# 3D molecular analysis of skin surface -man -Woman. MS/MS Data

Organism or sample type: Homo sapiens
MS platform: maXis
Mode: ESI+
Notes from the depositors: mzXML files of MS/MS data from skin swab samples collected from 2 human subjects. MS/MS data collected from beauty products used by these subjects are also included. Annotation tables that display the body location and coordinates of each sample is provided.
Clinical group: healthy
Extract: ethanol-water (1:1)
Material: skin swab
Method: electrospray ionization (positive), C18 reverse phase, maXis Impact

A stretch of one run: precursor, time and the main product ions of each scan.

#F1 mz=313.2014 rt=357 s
131.076   91
217.189   89
271.139   78
280.302   100
295.140   76
298.314   85
303.053   80
310.165   81
311.126   85
311.210   76

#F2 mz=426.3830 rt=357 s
130.864   67
170.081   84
176.914   79
249.195   100
289.760   69
307.273   69
357.149   79
370.288   74
371.246   83
388.171   91

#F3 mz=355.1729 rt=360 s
296.294   61
297.296   11
313.187   100
319.142   11
321.305   23
331.195   32
332.192   15
338.342   28
353.231   14
353.311   19

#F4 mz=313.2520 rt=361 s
102.092   73
107.059   92
117.074   78
125.101   100
171.105   89
235.094   78
271.067   80
272.997   89
275.211   78
311.263   98

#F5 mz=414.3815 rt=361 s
105.071   29
202.090   28
209.058   29
254.916   37
279.234   36
291.235   28
295.261   100
355.151   30
359.158   29
397.259   38

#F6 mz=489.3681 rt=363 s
221.234   77
236.995   79
269.248   87
350.296   84
383.143   92
398.305   80
407.348   97
428.150   80
449.329   77
487.243   100

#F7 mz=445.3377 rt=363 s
128.984   92
146.119   76
201.109   71
271.165   76
307.130   89
353.206   100
385.310   91
387.106   76
430.266   71
443.338   86

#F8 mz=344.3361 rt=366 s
86.953   29
105.031   28
128.853   27
163.074   100
164.077   26
239.259   27
283.264   79
293.045   28
296.300   26
327.194   34

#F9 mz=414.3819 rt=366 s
121.098   60
173.849   62
214.129   55
258.974   56
265.159   52
281.246   70
295.265   100
334.222   62
355.784   65
412.247   56

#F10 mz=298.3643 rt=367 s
186.226   100
221.184   57
249.075   78
250.113   57
254.913   94
257.235   29
257.934   84
262.993   100
283.262   82
283.993   73

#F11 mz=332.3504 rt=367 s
82.117   78
119.083   100
125.095   76
133.063   88
199.069   83
242.068   90
312.317   78
315.179   81
328.318   97
330.164   81

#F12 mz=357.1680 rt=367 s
243.209   49
247.141   45
283.265   54
296.312   51
306.301   47
310.207   50
314.187   46
338.346   58
355.286   97
355.367   100

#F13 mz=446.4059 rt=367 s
102.088   41
109.108   40
121.103   42
179.067   42
277.010   38
284.271   38
357.149   68
418.757   51
444.367   100
444.409   38

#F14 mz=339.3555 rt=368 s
170.089   54
234.816   62
277.226   48
296.303   100
299.164   61
312.261   54
321.232   49
337.173   47
337.318   47
337.677   55

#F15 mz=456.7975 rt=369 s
133.087   95
161.133   84
229.124   95
243.153   91
311.681   83
341.204   90
371.142   84
394.743   84
451.746   88
455.207   100

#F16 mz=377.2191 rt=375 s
112.989   29
123.077   37
284.267   61
285.265   28
297.236   100
319.195   30
359.043   29
375.208   35
375.271   47
375.326   41

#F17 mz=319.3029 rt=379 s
97.104   74
122.007   48
122.110   67
127.146   60
133.937   65
151.097   79
251.156   51
269.072   53
275.254   56
317.209   100

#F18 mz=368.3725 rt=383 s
107.049   25
143.094   28
154.902   22
219.026   26
239.132   25
263.228   25
327.199   100
328.197   28
345.207   33
362.846   23

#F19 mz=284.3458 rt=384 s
100.917   90
107.088   77
170.988   92
207.842   100
227.245   77
229.175   77
233.051   85
266.269   85
267.325   92
271.893   77

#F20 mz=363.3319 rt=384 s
133.086   55
195.121   100
197.116   53
210.051   50
278.121   54
295.147   52
302.143   51
303.108   61
329.181   52
345.200   51

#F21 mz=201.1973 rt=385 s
90.063   76
103.003   74
128.952   83
131.925   100
132.956   47
184.103   72

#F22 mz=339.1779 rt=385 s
88.942   35
196.991   39
278.699   30
296.163   33
299.206   32
301.139   100
322.285   37
324.327   34
337.095   33
337.201   36

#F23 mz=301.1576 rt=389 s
101.059   81
105.074   77
146.095   74
181.993   68
229.046   95
235.241   100
247.232   94
265.202   77
285.293   68
299.289   68

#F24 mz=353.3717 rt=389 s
141.104   93
142.943   58
177.089   53
215.030   54
253.240   70
267.170   53
309.325   100
312.289   85
314.188   52
342.190   63

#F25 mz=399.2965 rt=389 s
283.264   100
307.253   44
309.284   53
310.286   82
310.313   65
325.222   46
337.173   48
368.315   48
397.237   78
397.270   66

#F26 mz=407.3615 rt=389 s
159.117   34
169.200   35
177.121   41
188.106   34
207.137   34
239.154   38
279.198   41
343.675   38
391.087   36
407.362   100

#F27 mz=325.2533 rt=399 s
104.066   76
129.862   73
139.116   92
143.025   98
167.037   81
221.075   100
223.056   73
285.296   79
286.059   77
323.271   76

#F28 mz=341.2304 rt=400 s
123.041   91
127.097   100
163.072   78
185.015   73
204.152   88
223.050   70
263.028   86
281.189   80
322.728   81
333.702   75

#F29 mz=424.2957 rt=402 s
111.079   77
126.024   77
131.072   81
200.038   75
297.229   68
302.200   71
335.307   77
377.170   100
413.269   68
421.797   81

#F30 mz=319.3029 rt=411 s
111.121   42
113.135   43
133.087   53
145.103   42
151.098   100
176.972   37
188.124   32
205.128   39
276.096   39
313.898   40
